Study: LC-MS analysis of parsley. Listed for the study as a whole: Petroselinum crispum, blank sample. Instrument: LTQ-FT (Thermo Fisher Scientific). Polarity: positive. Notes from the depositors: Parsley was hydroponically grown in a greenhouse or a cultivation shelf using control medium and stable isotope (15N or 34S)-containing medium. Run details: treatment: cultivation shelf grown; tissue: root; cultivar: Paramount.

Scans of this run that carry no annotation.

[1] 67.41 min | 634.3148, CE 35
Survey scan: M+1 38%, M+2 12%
m/z 616.3779|0.02, 560.3688|0.03, 559.3124|0.07, 506.2499|0.17, 505.2565|1.00, 489.2458|0.03, 488.3119|0.08, 487.5806|0.02, 437.2633|0.02, 413.2307|0.03, 403.2908|0.03, 402.1887|0.18, 385.3027|0.08, 360.2365|0.13, 359.2459|0.64, 317.2554|0.02, 313.2570|0.04, 274.1960|0.04, 263.1881|0.02, 223.1339|0.02, 209.0182|0.11, 206.9934|0.02

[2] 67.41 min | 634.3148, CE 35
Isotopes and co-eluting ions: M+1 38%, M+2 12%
m/z 561.4362|0.03, 560.4096|0.12, 507.3408|0.27, 506.3438|1.00, 505.3937|0.32, 490.3037|0.04, 489.3244|0.10, 488.3351|0.05, 404.2574|0.05, 403.2675|0.14, 402.3801|0.11, 386.3165|0.06, 361.3149|0.17, 360.2417|0.62, 359.2625|0.36, 328.3052|0.03, 314.1520|0.03, 313.0915|0.04, 274.1456|0.03, 249.2251|0.03, 210.1377|0.06, 209.1151|0.10

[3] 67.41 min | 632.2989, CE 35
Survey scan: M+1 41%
m/z 557.3892|0.21, 503.2223|0.42, 485.2410|0.92, 417.2894|0.12, 400.2431|0.28, 384.3483|0.17, 382.2924|1.00, 373.3184|0.10, 361.2032|0.07, 357.2336|0.20, 356.2576|0.46, 349.1832|0.09, 333.3062|0.09, 323.2964|0.08, 321.1442|0.08, 307.2019|0.15, 300.2370|0.08, 299.1222|0.21, 295.1258|0.70, 274.1171|0.07, 204.0873|0.12, 196.0964|0.08

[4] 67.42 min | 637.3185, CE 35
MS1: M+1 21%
m/z 619.4411|0.04, 618.3773|0.04, 561.3222|0.10, 508.3846|0.19, 507.2960|1.00, 506.4713|0.31, 505.3287|0.09, 490.2994|0.09, 489.4307|0.04, 405.3812|0.05, 404.2646|0.16, 403.4519|0.07, 402.3469|0.04, 387.3165|0.07, 386.3274|0.03, 362.2603|0.11, 361.2664|0.58, 360.2361|0.22, 359.2277|0.15, 274.1965|0.04, 211.0250|0.06, 209.0282|0.05

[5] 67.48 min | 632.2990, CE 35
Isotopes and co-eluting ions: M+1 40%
m/z 557.4106|0.23, 503.2612|0.42, 485.2382|0.86, 417.2914|0.11, 416.2638|0.07, 400.2177|0.27, 384.3932|0.20, 382.3143|1.00, 373.2218|0.08, 357.3326|0.16, 356.2961|0.45, 349.2975|0.07, 333.2340|0.09, 323.3062|0.11, 307.1368|0.11, 300.2100|0.09, 299.0729|0.12, 295.1484|0.64, 274.1987|0.08, 246.1710|0.07, 204.0992|0.09, 196.0809|0.11

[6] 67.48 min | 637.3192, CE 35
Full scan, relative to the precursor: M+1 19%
m/z 619.3142|0.02, 618.3209|0.02, 561.3443|0.12, 508.2892|0.19, 507.3210|1.00, 506.4066|0.20, 505.3563|0.09, 491.4465|0.02, 490.3346|0.08, 489.4741|0.03, 405.3849|0.02, 404.3171|0.12, 402.3073|0.03, 387.3318|0.06, 362.2140|0.07, 361.2867|0.46, 360.3628|0.28, 359.2200|0.16, 274.1833|0.05, 211.0964|0.06, 210.0891|0.04, 209.0772|0.05

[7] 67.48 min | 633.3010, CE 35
m/z 557.3207|0.19, 504.1717|0.08, 503.1737|0.44, 486.3100|0.14, 485.2396|1.00, 417.3131|0.12, 400.2189|0.30, 384.3085|0.15, 383.3231|0.15, 382.3009|0.87, 357.2335|0.24, 356.2546|0.45, 349.1323|0.09, 333.2034|0.08, 307.0659|0.14, 300.2018|0.08, 299.0753|0.14, 296.1622|0.08, 295.0634|0.61, 274.2119|0.07, 204.1652|0.12, 196.1747|0.07

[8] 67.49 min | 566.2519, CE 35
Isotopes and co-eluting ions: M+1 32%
m/z 557.1029|0.09, 548.3515|1.00, 547.5110|0.16, 522.3868|0.36, 521.3817|0.56, 520.5999|0.11, 491.3264|0.12, 490.3810|0.09, 473.2986|0.14, 437.2011|0.11, 419.3876|0.19, 418.7839|0.07, 404.2548|0.18, 401.2480|0.19, 324.0958|0.29, 316.2271|0.09, 306.0544|0.47, 275.2557|0.10, 274.1855|0.08, 272.0959|0.12, 271.1553|0.14, 177.0055|0.12

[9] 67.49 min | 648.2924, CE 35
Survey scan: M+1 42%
m/z 630.2001|0.18, 628.9756|0.07, 573.3916|0.16, 519.2719|0.24, 501.4512|1.00, 500.8226|0.07, 483.4037|0.18, 473.3721|0.15, 459.2845|0.09, 444.3508|0.08, 419.2874|0.09, 398.1949|0.11, 377.2091|0.08, 375.0092|0.10, 341.2979|0.07, 323.1630|0.10, 315.1403|0.08, 311.0270|0.17, 309.1754|0.11, 297.1852|0.23, 281.2545|0.07, 252.0287|0.09

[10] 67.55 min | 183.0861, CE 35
m/z 164.9352|1.00, 146.9597|0.58, 141.9811|0.03, 129.0422|0.12, 123.0710|0.01, 111.0500|0.03, 99.0304|0.03, 87.0154|0.01, 68.9353|0.03

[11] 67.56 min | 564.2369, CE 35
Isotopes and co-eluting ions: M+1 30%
m/z 546.3638|0.04, 520.3483|1.00, 502.3284|0.05, 489.3416|0.04, 488.6506|0.02, 445.3912|0.09, 435.3414|0.02, 423.3804|0.01, 417.2848|0.02, 394.1898|0.01, 342.2776|0.02, 334.2295|0.01, 320.2288|0.01, 276.2827|0.01

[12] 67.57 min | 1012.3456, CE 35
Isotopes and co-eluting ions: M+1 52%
m/z 994.2356|0.13, 937.3108|0.20, 919.1990|0.02, 883.3522|1.00, 865.3773|0.15, 808.3489|0.29, 796.4814|0.08, 782.4730|0.02, 777.3217|0.02, 770.2573|0.08, 736.3842|0.06, 718.3647|0.03, 695.2026|0.03, 685.2723|0.02, 667.3856|0.03, 641.2153|0.10, 607.2689|0.08, 566.2986|0.16, 548.2427|0.02, 538.1960|0.05, 532.1454|0.06, 514.2101|0.02

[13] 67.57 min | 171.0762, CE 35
m/z 156.9423|0.01, 156.0905|0.02, 154.0751|0.08, 152.9760|0.43, 143.0408|0.16, 138.9727|0.02, 135.1762|0.06, 130.0017|1.00, 128.9894|0.12, 127.9335|0.02, 126.0989|0.09, 124.9925|0.07, 113.1380|0.03, 110.9879|0.08, 108.9919|0.10, 89.0777|0.58, 84.9031|0.01, 81.0081|0.01, 76.9804|0.01, 73.0111|0.02, 72.0023|0.05, 67.0537|0.02

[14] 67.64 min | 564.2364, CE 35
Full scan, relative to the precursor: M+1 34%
m/z 546.4365|0.01, 520.3442|1.00, 502.4208|0.05, 489.2827|0.02, 445.3123|0.07, 423.3409|0.02, 417.3158|0.01, 350.2065|0.01, 342.3552|0.01, 334.3146|0.01, 320.2089|0.01, 276.3143|0.01, 247.0513|0.01

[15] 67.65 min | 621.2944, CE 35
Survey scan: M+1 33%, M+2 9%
m/z 603.2801|0.02, 492.1588|0.02, 475.3030|0.12, 474.3312|1.00, 457.3508|0.01, 250.1626|0.01

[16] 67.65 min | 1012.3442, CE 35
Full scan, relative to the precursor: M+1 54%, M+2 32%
m/z 994.2948|0.12, 937.3136|0.21, 919.3374|0.03, 883.3224|1.00, 865.4788|0.15, 814.2737|0.02, 808.2998|0.28, 796.3914|0.08, 790.4209|0.02, 777.6135|0.02, 770.4181|0.05, 736.4045|0.07, 718.3275|0.03, 695.2306|0.04, 667.4147|0.03, 661.3744|0.03, 641.2892|0.09, 607.2489|0.11, 589.3638|0.02, 566.1832|0.12, 538.2437|0.05, 532.3105|0.03

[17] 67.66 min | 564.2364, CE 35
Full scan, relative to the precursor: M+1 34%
m/z 546.4014|0.01, 521.3462|0.36, 520.3903|1.00, 503.4077|0.02, 502.3786|0.04, 489.3014|0.02, 446.3699|0.02, 445.3110|0.07, 433.2445|0.01, 423.3762|0.02, 417.3519|0.01, 350.2473|0.01, 342.2668|0.02, 320.1808|0.01, 276.2744|0.01, 271.1982|0.02

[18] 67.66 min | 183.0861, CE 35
m/z 164.9855|1.00, 146.9812|0.65, 141.9155|0.04, 129.0130|0.11, 123.1158|0.01, 110.9891|0.04, 99.0424|0.03, 87.0240|0.01, 68.9533|0.03

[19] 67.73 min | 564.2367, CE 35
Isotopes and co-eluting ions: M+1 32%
m/z 546.4861|0.01, 520.3466|1.00, 502.4141|0.06, 489.1935|0.02, 445.3256|0.07, 423.2792|0.02, 417.2540|0.01, 350.2834|0.01, 342.3813|0.02, 320.2288|0.01, 276.2773|0.01, 247.0373|0.01

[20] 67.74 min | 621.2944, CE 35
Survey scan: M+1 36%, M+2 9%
m/z 603.4088|0.02, 492.2137|0.02, 475.3725|0.12, 474.3295|1.00, 457.3480|0.01, 379.2442|0.01, 250.1077|0.01

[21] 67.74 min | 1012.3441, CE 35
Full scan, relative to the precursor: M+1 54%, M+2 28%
m/z 994.3481|0.11, 937.3599|0.21, 919.3423|0.03, 883.3424|1.00, 865.4417|0.16, 808.3840|0.31, 796.4017|0.08, 790.3536|0.01, 770.3145|0.06, 736.3396|0.06, 718.3323|0.03, 695.2629|0.04, 667.3975|0.02, 661.2937|0.03, 641.2709|0.11, 635.3892|0.02, 607.3055|0.09, 589.3533|0.02, 566.2283|0.11, 548.2455|0.02, 538.3066|0.05, 532.3050|0.04

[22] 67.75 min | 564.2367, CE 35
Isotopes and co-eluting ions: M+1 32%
m/z 546.3619|0.01, 521.3394|0.37, 520.3330|1.00, 503.4427|0.02, 502.3469|0.04, 489.2621|0.02, 446.3552|0.03, 445.2949|0.06, 423.3869|0.01, 417.3214|0.01, 394.2759|0.01, 350.1580|0.01, 342.2626|0.01, 320.3092|0.01, 276.2294|0.01, 271.2038|0.02, 247.0096|0.01

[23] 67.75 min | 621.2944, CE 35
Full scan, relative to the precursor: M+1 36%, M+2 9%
m/z 604.4049|0.01, 603.4123|0.02, 492.2006|0.03, 476.4133|0.04, 475.3149|0.39, 474.3356|1.00, 379.2762|0.01, 250.1412|0.02

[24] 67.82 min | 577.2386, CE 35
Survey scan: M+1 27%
m/z 560.3941|0.27, 559.2829|1.00, 542.2964|0.31, 541.3076|0.27, 531.3694|0.12, 524.3878|0.13, 523.3729|0.07, 514.3596|0.18, 513.3558|0.07, 506.2870|0.04, 505.3008|0.04, 496.3676|0.12, 495.4493|0.04, 448.1933|0.28, 430.2542|0.19, 429.2321|0.05, 412.1996|0.11, 403.3014|0.04, 402.3137|0.09, 401.3483|0.06, 363.1827|0.05, 345.1759|0.04

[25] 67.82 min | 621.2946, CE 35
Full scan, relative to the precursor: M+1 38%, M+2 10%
m/z 603.3739|0.02, 492.2540|0.02, 475.2948|0.12, 474.3215|1.00, 457.3881|0.01, 379.2195|0.01, 318.1283|0.01, 250.0690|0.01

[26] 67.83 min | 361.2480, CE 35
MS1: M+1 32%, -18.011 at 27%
m/z 344.4152|0.12, 343.2677|0.84, 326.2923|0.80, 316.2949|0.07, 308.2841|0.14, 298.2882|0.13, 284.2026|0.96, 272.1392|0.13, 243.1047|0.08, 233.2019|0.08, 207.1772|1.00, 206.0873|0.61, 205.0510|0.31, 200.0382|0.09, 193.1211|0.09, 189.0534|0.32, 188.2157|0.07, 186.0945|0.08, 162.0377|0.74, 161.0638|0.13, 160.0616|0.10, 147.9850|0.15

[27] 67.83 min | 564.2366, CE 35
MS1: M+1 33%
m/z 547.3848|0.01, 546.3547|0.02, 521.3427|0.44, 520.3701|1.00, 503.3337|0.02, 502.3914|0.04, 490.3636|0.01, 489.2551|0.03, 446.3505|0.02, 445.2885|0.06, 433.1934|0.01, 423.2845|0.02, 417.2927|0.01, 350.2369|0.01, 342.3115|0.02, 320.1797|0.01, 271.0698|0.02

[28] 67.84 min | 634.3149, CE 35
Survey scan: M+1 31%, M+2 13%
m/z 616.5436|0.05, 615.5828|0.03, 559.3125|0.07, 505.2692|1.00, 504.1637|0.03, 488.3374|0.10, 486.1140|0.04, 413.1803|0.04, 402.2515|0.22, 385.3031|0.13, 383.3640|0.04, 359.2828|0.80, 352.9706|0.03, 313.2333|0.04, 303.2927|0.03, 295.2386|0.04, 277.1329|0.03, 273.9811|0.04, 235.0108|0.03, 223.1873|0.03, 221.0024|0.03, 209.1339|0.10

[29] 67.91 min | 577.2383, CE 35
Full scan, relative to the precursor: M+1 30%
m/z 560.3291|0.32, 559.3049|1.00, 542.3086|0.36, 541.3262|0.20, 532.3191|0.03, 531.2811|0.13, 524.3431|0.14, 523.3175|0.08, 514.3347|0.19, 513.5324|0.08, 496.3701|0.12, 495.4667|0.05, 468.3262|0.03, 448.1584|0.31, 431.3470|0.04, 430.3303|0.24, 429.3168|0.06, 412.2991|0.09, 403.3537|0.04, 402.3623|0.07, 401.3747|0.05, 363.1580|0.04

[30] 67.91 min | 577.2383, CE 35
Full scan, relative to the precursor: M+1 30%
m/z 561.3520|0.12, 560.3030|0.68, 559.3312|1.00, 543.4438|0.15, 542.3616|0.47, 541.3325|0.25, 532.3434|0.10, 531.3266|0.15, 524.2998|0.13, 523.2695|0.07, 515.3582|0.08, 514.3641|0.26, 513.3951|0.11, 497.3419|0.08, 496.3339|0.14, 449.2850|0.09, 448.2103|0.33, 431.2588|0.10, 430.2682|0.25, 429.1098|0.08, 412.3090|0.08, 403.3906|0.08
